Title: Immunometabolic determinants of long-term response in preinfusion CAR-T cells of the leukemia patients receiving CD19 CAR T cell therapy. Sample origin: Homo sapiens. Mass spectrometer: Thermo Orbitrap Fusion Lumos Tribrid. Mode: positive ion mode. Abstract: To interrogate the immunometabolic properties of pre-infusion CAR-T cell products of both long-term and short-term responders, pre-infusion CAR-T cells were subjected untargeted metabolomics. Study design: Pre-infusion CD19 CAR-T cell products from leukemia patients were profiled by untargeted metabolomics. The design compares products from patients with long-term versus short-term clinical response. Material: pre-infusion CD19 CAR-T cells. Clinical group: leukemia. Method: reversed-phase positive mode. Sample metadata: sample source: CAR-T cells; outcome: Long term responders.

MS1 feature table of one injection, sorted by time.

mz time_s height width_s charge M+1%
243.9418 716 1.1e6 5 - -
632.6342 716 3.4e5 7 - -
371.1629 716 1.9e5 6 - -
603.5350 717 1.7e6 7 1 41
732.5538 717 1.6e6 7 1 40
730.5389 717 1.4e6 6 1 41
720.5896 717 1.2e6 7 1 43
774.6008 717 1.1e6 6 1 56
856.5828 717 1.1e6 6 1 49
768.5895 717 1.0e6 6 1 41
830.7488 717 9.4e5 6 1 19
854.5687 717 8.5e5 5 1 36
772.6218 717 8.5e5 6 - -
704.5230 717 7.8e5 6 1 35
794.6059 717 7.4e5 7 1 48
858.5989 717 6.3e5 6 1 59
522.3557 717 6.2e5 7 1 31
828.5523 717 5.7e5 6 1 50
766.5740 717 5.5e5 6 1 47
832.7636 717 5.3e5 6 - -
878.6996 717 5.0e5 5 1 62
771.5147 717 4.9e5 4 - -
778.5367 717 4.7e5 6 1 50
792.5890 717 4.4e5 6 - -
496.3401 717 4.2e5 8 - -
754.5366 717 4.1e5 6 1 56
576.5071 717 3.9e5 6 - -
748.5282 717 3.9e5 8 - -
748.5837 717 3.9e5 6 1 43
772.5837 717 3.8e5 5 1 57
549.4882 717 3.7e5 6 - -
812.5185 717 3.6e5 4 1 54
860.6133 717 3.5e5 6 1 55
790.5742 717 3.3e5 8 1 58
816.5491 717 3.1e5 3 - -
798.6369 717 3.0e5 6 - -
706.5375 717 2.8e5 8 1 47
544.3391 717 2.8e5 5 - -
692.5590 717 2.8e5 9 - -
610.6247 717 2.6e5 7 - -
311.9293 717 2.6e5 5 - -
918.8112 717 2.3e5 10 - -
858.7688 717 2.1e5 7 - -
723.5417 717 2.1e5 4 - -
339.2895 717 2.1e5 7 - -
679.5109 717 2.0e5 5 - -
754.5715 717 2.0e5 8 - -
202.0883 717 2.0e5 2 - -
816.5873 717 2.0e5 11 - -
802.5357 717 2.0e5 5 - -
580.3610 717 1.9e5 7 - -
842.6636 717 1.8e5 4 - -
824.7687 717 1.7e5 14 - -
910.8069 717 1.7e5 6 - -
768.5524 717 1.5e6 5 1 51
766.5375 717 1.3e6 4 1 53
801.6841 717 1.2e6 4 1 39
811.6686 717 1.2e6 6 1 69
787.6689 717 1.2e6 4 1 22
785.6539 717 1.0e6 6 1 21
799.6692 717 9.7e5 6 1 50
759.6377 717 9.6e5 6 - -
605.5502 717 9.3e5 6 1 48
746.5694 717 8.8e5 6 1 45
744.5542 717 8.8e5 5 1 59
850.5532 717 8.5e5 5 1 52
835.6663 717 7.9e5 4 1 48
848.5391 717 7.9e5 5 1 48
701.5600 717 7.6e5 8 1 34
790.5358 717 7.6e5 5 1 56
627.5348 717 7.5e5 5 1 39
796.5832 717 7.1e5 6 1 40
770.5671 717 7.0e5 4 1 34
184.0734 717 6.9e5 7 - -
794.5679 717 6.8e5 5 1 64
612.6284 717 6.7e5 5 - -
909.5455 717 6.3e5 3 1 49
792.5523 717 6.0e5 5 1 73
718.5387 717 5.0e5 6 1 46
772.5231 717 4.9e5 4 1 35
887.5622 717 4.7e5 4 1 56
889.5790 717 4.6e5 4 1 49
675.5435 717 4.5e5 7 - -
878.5821 717 4.5e5 5 1 51
752.5591 717 4.5e5 4 1 43
744.5909 717 4.5e5 6 1 45
740.5221 717 4.2e5 5 1 64
773.6568 717 3.9e5 4 - -
750.5426 717 3.8e5 7 1 59
379.9165 717 3.4e5 4 - -
749.5313 717 3.4e5 4 - -
809.6396 717 3.3e5 5 - -
876.5680 717 3.2e5 4 - -
684.2031 717 3.1e5 18 - -
916.5256 717 2.9e5 4 - -
833.6498 717 2.8e5 4 1 75
641.6627 717 2.8e5 4 - -
655.5660 717 2.8e5 6 - -
774.6369 717 2.7e5 8 - -
918.5418 717 2.7e5 4 - -
931.5284 717 2.7e5 5 - -
770.5075 717 2.6e5 4 - -
425.1349 717 2.6e5 3 - -
752.5211 717 2.5e5 6 - -
781.6212 717 2.4e5 4 - -
904.5938 717 2.4e5 5 - -
742.5361 717 2.4e5 5 - -
742.5731 717 2.4e5 6 - -
818.5668 717 2.3e5 4 - -
846.6695 717 2.3e5 4 - -
872.5406 717 2.3e5 4 1 79
764.5218 717 2.2e5 4 - -
907.5275 717 2.1e5 5 - -
794.5043 717 2.1e5 4 - -
653.5501 717 2.1e5 4 - -
724.5279 717 2.1e5 8 - -
482.3243 717 2.0e5 11 - -
774.5399 717 2.0e5 8 - -
824.6497 717 2.0e5 4 - -
778.5740 717 2.0e5 7 - -
793.4965 717 1.9e5 4 - -
762.5062 717 1.9e5 4 - -
550.2908 717 1.8e5 2 - -
937.5765 717 1.7e5 3 - -
599.5038 717 1.7e5 6 - -
802.7272 717 1.7e5 11 - -
852.7302 717 1.7e5 5 - -
130.1589 718 1.6e6 4 - -
178.1227 718 1.4e6 3 - -
725.5575 718 1.3e6 5 1 46
178.2825 718 1.1e6 5 - -
933.5436 718 9.2e5 4 1 44
118.1225 718 9.0e5 4 - -
216.9227 718 8.8e5 5 - -
115.1228 718 8.7e5 4 - -
194.1176 718 8.6e5 4 - -
642.6663 718 7.9e5 4 - -
906.6064 718 6.6e5 4 1 60
502.2934 718 5.9e5 4 - -
132.1382 718 5.6e5 4 - -
613.6398 718 4.8e5 4 - -
528.3087 718 4.7e5 6 - -
731.6067 718 4.5e5 6 - -
818.6392 718 4.3e5 4 1 59
218.9197 718 4.1e5 5 - -
447.9043 718 4.0e5 4 - -
611.6259 718 3.9e5 4 - -
138.0912 718 3.8e5 26 - -
885.5464 718 3.6e5 5 1 77
147.1129 718 3.4e5 22 - -
821.6510 718 3.4e5 3 - -
807.6369 718 3.4e5 4 - -
515.8913 718 3.3e5 5 - -
800.6151 718 3.2e5 5 1 49
268.1041 718 3.2e5 13 - -
902.6755 718 3.2e5 4 - -
823.6660 718 3.2e5 4 - -
930.6982 718 3.0e5 4 - -
905.6698 718 2.7e5 3 - -
1001.5296 718 2.7e5 2 - -
685.2039 718 2.6e5 13 - -
820.5238 718 2.5e5 5 - -
524.2748 718 2.5e5 5 - -
882.6002 718 2.4e5 5 - -
729.6476 718 2.4e5 7 - -
625.5192 718 2.3e5 8 - -
583.8793 718 2.2e5 3 - -
776.5561 718 2.2e5 6 - -
898.5542 718 2.1e5 5 - -
543.1469 718 2.0e5 2 - -
526.2922 718 2.0e5 5 - -
720.5535 718 1.9e5 7 - -
422.8821 718 1.9e5 3 - -
242.9255 719 1.4e6 3 - -
294.9390 719 1.3e6 4 - -
796.5253 719 1.0e6 5 1 54
798.5396 719 9.7e5 5 1 41
186.2217 719 8.2e5 3 - -
144.9822 719 6.2e5 9 - -
826.5716 719 4.8e5 5 - -
214.2529 719 4.7e5 2 - -
488.8732 719 4.4e5 4 - -
897.7285 719 4.0e5 5 - -
142.1590 719 4.0e5 4 - -
218.2114 719 3.8e5 3 - -
874.5542 719 3.7e5 3 - -
352.8976 719 3.7e5 5 - -
644.6818 719 3.4e5 4 - -
310.9129 719 3.4e5 2 - -
895.7151 719 3.2e5 6 1 78
740.5577 719 3.1e5 6 - -
582.8627 719 3.1e5 2 - -
822.5388 719 3.0e5 6 - -
136.1120 719 2.9e5 2 - -
846.5413 719 2.1e5 3 - -
566.8888 719 1.1e6 3 - -
192.1244 719 9.7e5 3 - -
114.0912 719 7.4e5 3 - -
446.8879 719 6.0e5 3 - -
634.8767 719 5.9e5 3 - -
